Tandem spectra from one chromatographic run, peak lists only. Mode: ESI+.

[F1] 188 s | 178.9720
108.060;5 118.039;5 122.068;6 134.084;7 137.081;5 138.045;6 140.049;100 141.046;5 141.056;7 146.030;12 150.052;4 150.093;13 151.119;7 152.052;5 153.057;6 153.070;6 154.069;39 155.071;4 160.094;5 161.029;5 161.106;4 162.091;9 163.063;11 163.088;4 163.096;11 167.063;6 177.072;5

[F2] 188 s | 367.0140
218.072;29 239.069;36 249.124;27 260.107;48 266.119;40 308.135;29 309.156;23 310.110;38 320.157;23 321.138;33 323.134;23 324.119;51 324.162;24 325.112;41 325.142;32 329.062;34 349.106;23 349.126;42 349.150;33 350.101;46 350.137;100 351.083;23 351.109;42 351.146;46 352.107;56 352.137;82 353.115;50 353.151;29

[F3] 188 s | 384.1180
190.089;32 220.100;32 246.081;31 257.105;35 291.113;38 322.068;32 324.121;48 326.104;32 338.101;31 338.137;41 340.156;39 342.138;45 344.016;36 356.149;36 365.113;46 366.100;47 366.117;47 366.134;68 366.149;85 367.123;42 367.151;42 367.170;33 368.105;65 368.124;62 368.147;100 369.125;46 369.157;36 369.183;42

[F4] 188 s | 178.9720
122.079;7 127.053;23 133.068;9 134.057;9 134.077;10 136.073;11 137.076;7 139.051;10 140.051;100 141.052;25 146.031;13 148.055;16 150.037;11 151.114;13 152.047;14 153.070;17 154.064;54 155.063;10 155.091;7 161.194;12 162.052;11 162.063;12 163.062;20 163.079;9 164.075;8 165.068;16 166.063;9 167.080;19

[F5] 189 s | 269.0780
252.100;6 253.097;11 254.104;100 255.087;7 255.110;16

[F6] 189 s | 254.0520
177.104;68 184.072;43 188.070;27 195.111;29 196.102;29 197.067;30 198.090;28 207.089;53 210.089;30 212.071;52 213.068;28 215.082;43 225.103;32 226.086;64 227.072;27 228.065;36 228.100;62 229.099;36 235.088;67 236.083;44 237.068;33 237.098;33 237.123;72 238.078;60 239.091;44 240.067;100 240.104;46 241.075;41

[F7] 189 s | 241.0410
109.043;46 134.058;35 172.077;44 183.067;31 185.080;36 185.107;50 196.078;33 197.082;49 198.094;64 199.064;68 199.090;37 200.069;41 202.017;35 202.083;66 209.071;100 212.070;84 212.094;53 212.112;80 213.081;65 213.100;62 214.088;94 224.069;55 224.093;33 225.074;33 225.100;51 226.048;33 226.084;83 229.078;42

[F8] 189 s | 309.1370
150.093;100 186.090;10 205.088;9 238.085;13 252.105;15 263.111;9 263.173;23 264.134;14 265.101;13 266.075;12 266.115;15 267.094;20 268.095;23 269.097;20 270.111;19 281.099;10 281.174;10 283.088;10 290.126;29 291.160;17 292.118;11 293.075;14 293.093;13 293.123;11 294.076;17 294.112;30 295.084;20 295.137;15

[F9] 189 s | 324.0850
188.071;18 215.071;22 227.072;17 239.082;16 264.102;32 266.081;19 278.112;19 281.095;20 281.120;19 282.077;19 282.112;30 283.113;32 284.106;31 285.124;28 306.074;37 306.115;40 306.138;15 307.065;17 307.120;24 308.068;19 308.089;27 308.127;50 309.089;18 309.115;37 309.142;15 310.100;44 310.118;17 324.083;100

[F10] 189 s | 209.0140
134.061;24 145.078;27 154.065;22 162.053;30 164.067;23 165.058;22 165.106;32 168.077;22 169.010;17 169.075;21 171.062;23 172.075;18 178.031;40 181.094;24 183.084;17 184.075;100 190.041;31 190.064;29 191.078;28 192.067;37 193.079;46 193.100;42 194.064;51 194.082;25 195.117;24 196.081;17 197.076;34

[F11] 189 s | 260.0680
122.059;21 136.065;26 150.088;20 175.099;21 185.081;47 186.052;17 190.087;17 199.073;23 200.108;100 201.084;17 201.104;28 202.083;30 202.109;97 203.100;18 204.103;20 216.061;19 216.100;45 217.103;23 218.081;29 220.093;29 242.069;19 242.088;26 242.115;37 243.079;26 243.117;17 244.093;93 245.097;25 246.118;18

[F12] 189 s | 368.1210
148.071;9 174.091;6 176.079;5 268.097;6 298.107;6 308.118;12 309.096;7 311.094;6 311.128;9 324.121;10 324.167;8 325.160;7 326.088;5 326.134;6 329.061;9 334.106;6 334.179;6 342.135;5 350.094;6 350.110;12 350.140;10 351.135;11 351.172;7 352.114;25 352.163;10 353.154;21 354.131;13 368.117;100

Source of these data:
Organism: Lecanicillium psalliotae
Instrument: Xevo TQ MS
Study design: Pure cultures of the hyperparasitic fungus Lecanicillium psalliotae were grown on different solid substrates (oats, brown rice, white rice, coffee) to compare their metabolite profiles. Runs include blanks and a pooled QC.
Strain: H35
Medium: coffee
Study: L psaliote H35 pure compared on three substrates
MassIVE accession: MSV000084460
